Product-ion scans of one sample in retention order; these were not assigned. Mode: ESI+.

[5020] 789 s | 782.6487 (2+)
m/z 264.2680, intensità 100.0
m/z 146.9817, intensità 29.1
m/z 252.2677, intensità 19.2
m/z 184.0731, intensità 15.1
m/z 86.0963, intensità 13.5
m/z 602.5848, intensità 10.8
m/z 599.4955, intensità 9.5
m/z 95.0854, intensità 8.2
m/z 57.0700, intensità 6.8
m/z 282.2792, intensità 6.7
m/z 164.0082, intensità 6.5
m/z 723.5070, intensità 5.4
m/z 71.0855, intensità 5.4
m/z 83.0852, intensità 4.7
m/z 67.0543, intensità 4.3
m/z 577.5219, intensità 4.3
m/z 97.1010, intensità 4.1
m/z 81.0696, intensità 3.9
m/z 69.0699, intensità 3.9
m/z 641.5432, intensità 3.8
m/z 85.1008, intensità 3.2
m/z 109.1012, intensità 3.1

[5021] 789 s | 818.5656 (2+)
m/z 184.0731, intensità 100.0
m/z 120.9659, intensità 72.0
m/z 164.0077, intensità 70.6
m/z 677.5490, intensità 65.5
m/z 146.9817, intensità 47.9
m/z 86.0962, intensità 33.7
m/z 185.0770, intensità 25.8
m/z 186.0766, intensità 20.9
m/z 633.5781, intensità 20.6
m/z 95.0853, intensità 18.7
m/z 759.5311, intensità 17.2
m/z 71.0853, intensità 16.6
m/z 635.5399, intensità 15.5
m/z 463.2119, intensità 13.5
m/z 328.0145, intensità 10.1
m/z 404.3436, intensità 10.1
m/z 67.0540, intensità 10.0
m/z 81.0697, intensità 9.7
m/z 478.2732, intensità 9.2
m/z 83.0852, intensità 8.9
m/z 89.0368, intensità 8.6
m/z 86.5103, intensità 8.5

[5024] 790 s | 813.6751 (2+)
m/z 184.0731, intensità 100.0
m/z 86.0963, intensità 8.2
m/z 185.0771, intensità 4.5
m/z 124.9996, intensità 3.0
m/z 207.9977, intensità 2.2

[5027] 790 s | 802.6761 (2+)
m/z 184.0732, intensità 100.0
m/z 266.2749, intensità 12.5
m/z 86.0962, intensità 7.7
m/z 185.0767, intensità 5.7
m/z 124.9996, intensità 3.5
m/z 120.9659, intensità 2.6
m/z 253.2725, intensità 2.3

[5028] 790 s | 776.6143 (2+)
m/z 184.0731, intensità 100.0
m/z 120.9659, intensità 32.4
m/z 164.0081, intensità 24.8
m/z 733.5130, intensità 11.6
m/z 635.5377, intensità 8.3
m/z 81.0698, intensità 7.5
m/z 95.0854, intensità 7.2
m/z 93.0699, intensità 6.7
m/z 86.0962, intensità 6.0
m/z 145.9980, intensità 5.9
m/z 67.0542, intensità 5.2
m/z 97.0646, intensità 4.9
m/z 465.2367, intensità 4.8
m/z 121.1009, intensità 4.2
m/z 79.0540, intensità 4.0
m/z 307.2989, intensità 4.0
m/z 107.0854, intensità 3.9
m/z 613.5490, intensità 3.8
m/z 69.0699, intensità 3.8
m/z 57.0701, intensità 3.7
m/z 83.0854, intensità 3.6
m/z 109.1011, intensità 3.2

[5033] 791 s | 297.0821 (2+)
m/z 299.0610, intensità 100.0
m/z 283.0298, intensità 18.8
m/z 281.0504, intensità 10.0
m/z 266.9983, intensità 3.8
m/z 91.0572, intensità 2.8
m/z 225.0428, intensità 2.5
m/z 73.0468, intensità 2.4

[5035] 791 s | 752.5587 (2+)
m/z 361.2725, intensità 100.0
m/z 392.2898, intensità 71.9
m/z 81.0697, intensità 66.8
m/z 95.0853, intensità 64.6
m/z 69.0700, intensità 57.5
m/z 93.0698, intensità 56.3
m/z 105.0695, intensità 56.3
m/z 67.0543, intensità 52.2
m/z 121.1007, intensità 48.8
m/z 91.0542, intensità 47.4
m/z 135.1164, intensità 45.6
m/z 119.0856, intensità 41.2
m/z 129.0540, intensità 38.9
m/z 57.0700, intensità 37.7
m/z 97.0643, intensità 35.3
m/z 109.1008, intensità 35.1
m/z 133.1008, intensità 34.5
m/z 213.2225, intensità 31.9
m/z 294.3141, intensità 31.1
m/z 524.6087, intensità 30.8
m/z 68.5753, intensità 28.0
m/z 185.8352, intensità 27.3

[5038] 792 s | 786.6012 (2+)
m/z 184.0732, intensità 100.0
m/z 86.0964, intensità 8.1
m/z 266.2740, intensità 4.6
m/z 267.2779, intensità 2.5

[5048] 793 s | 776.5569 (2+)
m/z 184.0731, intensità 100.0
m/z 120.9659, intensità 16.9
m/z 164.0079, intensità 11.9
m/z 733.5088, intensità 5.2
m/z 86.0963, intensità 4.7
m/z 124.9998, intensità 4.3
m/z 95.0856, intensità 4.0
m/z 81.0697, intensità 4.0
m/z 635.5331, intensità 3.8
m/z 307.2993, intensità 3.6
m/z 109.1010, intensità 3.1
m/z 57.0701, intensità 3.1
m/z 121.1012, intensità 3.0
m/z 107.0855, intensità 3.0
m/z 69.0698, intensità 2.9
m/z 67.0542, intensità 2.7
m/z 97.1012, intensità 2.6
m/z 93.0697, intensità 2.5
m/z 91.9907, intensità 2.5
m/z 97.0645, intensità 2.1

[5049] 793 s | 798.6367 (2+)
m/z 184.0731, intensità 100.0
m/z 86.0963, intensità 10.9
m/z 657.5815, intensità 9.2
m/z 95.0852, intensità 5.3
m/z 146.9814, intensità 4.6
m/z 81.0698, intensità 4.3
m/z 167.9796, intensità 3.6
m/z 369.3361, intensità 3.5
m/z 124.9993, intensità 3.4
m/z 67.0541, intensità 3.0
m/z 57.0700, intensità 3.0
m/z 69.0697, intensità 2.9
m/z 655.5601, intensità 2.8
m/z 97.1008, intensità 2.8
m/z 109.1011, intensità 2.8
m/z 71.0855, intensità 2.7
m/z 135.1167, intensità 2.3
m/z 79.0540, intensità 2.2
m/z 124.9373, intensità 2.2

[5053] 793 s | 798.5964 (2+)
m/z 184.0731, intensità 100.0
m/z 86.0962, intensità 8.8
m/z 657.5790, intensità 8.6
m/z 146.9815, intensità 4.7
m/z 81.0696, intensità 4.0
m/z 95.0854, intensità 3.6
m/z 124.9997, intensità 3.2
m/z 167.9796, intensità 2.7
m/z 67.0541, intensità 2.2
m/z 71.0854, intensità 2.1

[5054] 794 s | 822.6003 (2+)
m/z 184.0730, intensità 100.0
m/z 681.5767, intensità 41.9
m/z 639.5880, intensità 40.5
m/z 395.3526, intensità 27.8
m/z 81.0697, intensità 24.4
m/z 86.0963, intensità 20.8
m/z 95.0855, intensità 19.7
m/z 83.0854, intensità 13.2
m/z 763.5755, intensità 12.9
m/z 146.9816, intensità 12.4
m/z 67.0542, intensità 12.1
m/z 91.0540, intensità 11.6
m/z 109.1009, intensità 11.2
m/z 57.0700, intensità 10.5
m/z 69.0698, intensità 9.8
m/z 85.1009, intensità 9.5
m/z 97.1009, intensità 9.3
m/z 79.0541, intensità 8.4
m/z 167.9796, intensità 8.4
m/z 638.5795, intensità 7.6
m/z 119.0850, intensità 7.4
m/z 71.0855, intensità 7.1

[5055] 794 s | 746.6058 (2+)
m/z 184.0731, intensità 100.0
m/z 605.5485, intensità 19.1
m/z 86.0963, intensità 8.3
m/z 95.0854, intensità 6.2
m/z 57.0700, intensità 5.0
m/z 81.0696, intensità 4.1
m/z 69.0697, intensità 3.7
m/z 71.0854, intensità 3.4
m/z 83.0854, intensità 3.4
m/z 97.1011, intensità 3.1
m/z 124.9997, intensità 2.6
m/z 109.1007, intensità 2.5

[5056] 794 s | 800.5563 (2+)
m/z 184.0730, intensità 100.0
m/z 185.0766, intensità 10.7
m/z 86.0962, intensità 8.6
m/z 264.2680, intensità 8.5
m/z 124.9998, intensità 3.2
m/z 120.9658, intensità 3.0
m/z 164.0079, intensità 2.7
m/z 236.2364, intensità 2.0

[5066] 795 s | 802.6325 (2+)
m/z 184.0732, intensità 100.0
m/z 86.0964, intensità 8.6
m/z 120.9657, intensità 4.2
m/z 266.2743, intensità 3.9
m/z 124.9998, intensità 3.7
m/z 185.0768, intensità 2.8
m/z 164.0083, intensità 2.7
m/z 60.0808, intensità 2.2

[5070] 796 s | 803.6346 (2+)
m/z 184.0732, intensità 100.0
m/z 185.0765, intensità 9.6
m/z 86.0963, intensità 7.8
m/z 120.9658, intensità 3.7
m/z 124.9996, intensità 3.1
m/z 266.2749, intensità 2.1
m/z 164.0083, intensità 2.1

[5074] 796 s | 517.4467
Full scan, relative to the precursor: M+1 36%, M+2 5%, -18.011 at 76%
m/z 171.0128, intensità 100.0
m/z 276.7213, intensità 59.1
m/z 498.9377, intensità 56.6
m/z 359.1508, intensità 55.4
m/z 429.0044, intensità 53.9
m/z 110.9012, intensità 48.1
m/z 72.9363, intensità 46.6
m/z 54.0039, intensità 43.6

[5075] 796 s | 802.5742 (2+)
m/z 184.0732, intensità 100.0
m/z 86.0962, intensità 9.3
m/z 124.9993, intensità 3.6
m/z 120.9658, intensità 3.6
m/z 164.0081, intensità 2.6
m/z 185.0767, intensità 2.5

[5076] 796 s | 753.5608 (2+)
m/z 120.9659, intensità 100.0
m/z 164.0078, intensità 80.2
m/z 95.0855, intensità 30.8
m/z 67.0542, intensità 27.4
m/z 81.0697, intensità 21.4
m/z 69.0336, intensità 21.1
m/z 97.0648, intensità 21.0
m/z 69.0698, intensità 16.8
m/z 83.0854, intensità 16.6
m/z 483.5472, intensità 16.1
m/z 121.1008, intensità 14.8
m/z 97.1011, intensità 14.5
m/z 107.0852, intensità 14.3
m/z 308.3025, intensità 13.9
m/z 93.0702, intensità 13.5
m/z 695.4822, intensità 13.0
m/z 74.2169, intensità 11.8
m/z 118.6026, intensità 10.8
m/z 71.0855, intensità 10.5
m/z 73.4558, intensità 10.2
m/z 89.4323, intensità 10.1
m/z 77.5104, intensità 9.7

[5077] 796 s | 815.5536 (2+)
m/z 184.0731, intensità 100.0
m/z 185.0768, intensità 10.8
m/z 86.0963, intensità 7.9
m/z 211.0083, intensità 5.4
m/z 124.9996, intensità 4.3

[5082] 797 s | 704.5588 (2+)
m/z 313.2732, intensità 100.0
m/z 95.0854, intensità 18.4
m/z 57.0701, intensità 17.9
m/z 294.3154, intensità 17.2
m/z 71.0855, intensità 17.2
m/z 184.0734, intensità 16.1
m/z 392.2906, intensità 14.6
m/z 341.3028, intensità 12.3
m/z 85.1012, intensità 11.7
m/z 109.1014, intensità 9.4
m/z 83.0852, intensità 7.3
m/z 81.0697, intensità 6.8
m/z 97.1012, intensità 6.4
m/z 69.0699, intensità 6.2
m/z 501.0830, intensità 5.9
m/z 480.6591, intensità 5.9
m/z 257.2453, intensità 5.5
m/z 553.1540, intensità 5.3
m/z 471.7617, intensità 4.8
m/z 271.2130, intensità 4.8
m/z 174.1052, intensità 4.7
m/z 132.7312, intensità 4.6

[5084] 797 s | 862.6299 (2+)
m/z 146.9814, intensità 100.0
m/z 679.5574, intensità 49.4
m/z 184.0740, intensità 33.0
m/z 86.0963, intensità 32.4
m/z 81.0698, intensità 11.1
m/z 657.5828, intensità 9.6
m/z 577.5900, intensità 8.5
m/z 838.6052, intensità 7.8
m/z 482.2003, intensità 7.7
m/z 433.2660, intensità 7.6
m/z 71.0853, intensità 7.4
m/z 541.4812, intensità 7.4
m/z 177.1352, intensità 7.2
m/z 85.8705, intensità 6.8
m/z 100.8023, intensità 6.5
m/z 100.3089, intensità 6.1
m/z 69.0695, intensità 6.0
m/z 65.3341, intensità 5.8
m/z 68.5122, intensità 5.8
m/z 67.0543, intensità 5.8
m/z 61.4925, intensità 5.4
m/z 65.0488, intensità 5.2

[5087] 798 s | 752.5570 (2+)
m/z 120.9659, intensità 100.0
m/z 164.0079, intensità 92.3
m/z 709.5116, intensità 45.8
m/z 95.0853, intensità 27.5
m/z 81.0697, intensità 25.5
m/z 307.2981, intensità 23.3
m/z 97.0646, intensità 23.1
m/z 69.0699, intensità 20.3
m/z 67.0541, intensità 19.7
m/z 83.0853, intensità 18.2
m/z 121.1010, intensità 17.2
m/z 441.2366, intensità 16.8
m/z 97.1011, intensità 15.3
m/z 611.5298, intensità 15.2
m/z 109.1011, intensità 15.1
m/z 93.0696, intensità 14.9
m/z 279.2682, intensità 14.5
m/z 589.5544, intensità 14.1
m/z 135.1167, intensità 13.2
m/z 57.0701, intensità 12.4
m/z 55.0544, intensità 12.0
m/z 145.9981, intensità 11.0

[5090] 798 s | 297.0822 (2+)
m/z 299.0611, intensità 100.0
m/z 283.0299, intensità 20.7
m/z 281.0503, intensità 10.5
m/z 266.9983, intensità 4.3
m/z 91.0573, intensità 2.8
m/z 73.0467, intensità 2.6
m/z 225.0423, intensità 2.5

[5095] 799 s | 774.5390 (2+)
m/z 184.0730, intensità 100.0
m/z 167.9795, intensità 93.6
m/z 774.5355, intensità 89.1
m/z 124.9373, intensità 45.3
m/z 185.9902, intensità 40.8
m/z 226.0208, intensità 19.4
m/z 731.4926, intensità 18.3
m/z 74.0963, intensità 10.5
m/z 631.5645, intensità 9.7
m/z 142.9479, intensità 8.4
m/z 185.0760, intensità 7.5
m/z 86.0961, intensità 6.5
m/z 449.2413, intensità 6.4
m/z 785.0573, intensità 6.1
m/z 633.5674, intensità 5.9
m/z 124.9996, intensità 5.5
m/z 720.8197, intensità 5.4
m/z 81.0695, intensità 5.3
m/z 164.0080, intensità 5.2
m/z 263.6776, intensità 5.0
m/z 379.6982, intensità 4.7
m/z 379.1738, intensità 4.5

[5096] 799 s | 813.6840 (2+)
m/z 184.0731, intensità 100.0
m/z 86.0962, intensità 7.8
m/z 124.9996, intensità 3.8
m/z 207.9974, intensità 2.1
m/z 185.0770, intensità 2.1

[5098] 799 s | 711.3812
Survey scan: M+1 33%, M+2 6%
m/z 95.0854, intensità 100.0
m/z 81.0695, intensità 82.3
m/z 340.0054, intensità 81.2
m/z 356.2822, intensità 71.4
m/z 97.9681, intensità 62.4
m/z 112.1208, intensità 62.2
m/z 58.9839, intensità 55.3
m/z 64.0081, intensità 52.3
m/z 53.9129, intensità 47.9

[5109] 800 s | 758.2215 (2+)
m/z 299.0612, intensità 100.0
m/z 359.0275, intensità 59.2
m/z 167.0551, intensità 44.8
m/z 91.0572, intensità 37.2
m/z 184.0730, intensità 33.4
m/z 239.0944, intensità 29.6
m/z 73.0468, intensità 20.7
m/z 344.9748, intensità 20.4
m/z 415.0353, intensità 20.0
m/z 225.0429, intensità 18.2
m/z 355.0671, intensità 16.0
m/z 149.0450, intensità 13.8
m/z 281.0506, intensità 9.7
m/z 285.0094, intensità 9.5
m/z 429.0862, intensità 8.2
m/z 221.0834, intensità 6.1
m/z 227.0219, intensità 4.2
m/z 475.0043, intensità 4.0
m/z 99.8500, intensità 2.9
m/z 241.2088, intensità 2.8
m/z 174.5998, intensità 2.8
m/z 324.9882, intensità 2.8

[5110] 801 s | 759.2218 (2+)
m/z 299.0610, intensità 100.0
m/z 184.0729, intensità 67.7
m/z 167.0551, intensità 59.0
m/z 300.0628, intensità 54.0
m/z 91.0571, intensità 53.2
m/z 359.0280, intensità 49.7
m/z 360.0275, intensità 38.7
m/z 225.0424, intensità 35.6
m/z 239.0937, intensità 32.2
m/z 73.0468, intensità 31.5
m/z 344.9766, intensità 15.4
m/z 149.0450, intensità 14.5
m/z 416.0367, intensità 13.1
m/z 355.0660, intensità 12.0
m/z 285.0073, intensità 11.9
m/z 91.9912, intensità 11.4
m/z 226.0419, intensità 11.3
m/z 240.0945, intensità 11.1
m/z 345.9749, intensità 11.0
m/z 168.0556, intensità 10.0
m/z 415.0365, intensità 9.7
m/z 356.0705, intensità 9.3

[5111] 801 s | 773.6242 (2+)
m/z 184.0731, intensità 100.0
m/z 185.0771, intensità 12.9
m/z 86.0963, intensità 7.5
m/z 60.0808, intensità 3.2
m/z 632.5650, intensità 3.0
m/z 124.9996, intensità 2.9

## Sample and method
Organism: Homo sapiens
Instrument: Thermo Q Exactive Orbitrap
Treatment: 13C3 serine tracer
Genotype: wild type
Strain: A549
Method: reversed phase C18, positive mode
Time: 24 hours
Material: lung cancer cells
Data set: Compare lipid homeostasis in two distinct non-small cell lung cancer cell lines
